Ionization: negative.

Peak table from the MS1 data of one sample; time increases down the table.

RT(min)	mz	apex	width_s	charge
5.24	575.139	6.1e0	3	-
5.26	577.157	6.2e1	7	-
5.26	381.967	2.3e1	3	-
5.26	537.328	2.0e1	11	-
5.26	724.250	1.8e1	4	-
5.26	206.979	1.6e1	6	-
5.26	336.972	1.2e1	3	-
5.27	615.219	1.7e1	3	-
5.29	313.117	1.7e1	5	-
5.29	133.020	1.7e1	5	-
5.29	118.998	8.6e0	8	-
5.30	562.025	3.1e1	4	-
5.30	746.303	1.2e1	5	-
5.30	752.278	1.1e1	4	-
5.31	577.011	4.0e1	4	-
5.31	103.923	1.1e1	5	-
5.32	781.295	3.2e1	4	-
5.32	183.015	1.5e1	6	-
5.33	634.070	2.4e1	4	-
5.33	173.872	1.0e1	5	-
5.34	223.067	5.5e1	9	-
5.34	112.987	1.4e1	5	-
5.34	195.069	1.3e1	3	-
5.35	821.337	4.0e1	5	-
5.35	102.954	2.3e1	7	-
5.35	206.976	1.6e1	8	-
5.35	383.052	1.2e1	4	-
5.35	482.191	5.1e0	5	-
5.36	837.327	5.3e1	4	-
5.36	759.262	5.2e1	6	-
5.36	822.315	1.9e1	5	-
5.36	536.329	8.4e0	5	-
5.36	100.932	8.3e0	6	-
5.38	485.072	1.5e1	5	-
5.39	663.280	8.1e0	5	-
5.40	223.106	3.5e1	3	-
5.40	761.269	2.5e1	6	-
5.40	115.925	2.0e1	8	-
5.40	699.265	1.3e1	6	-
5.40	179.113	3.2e1	7	-
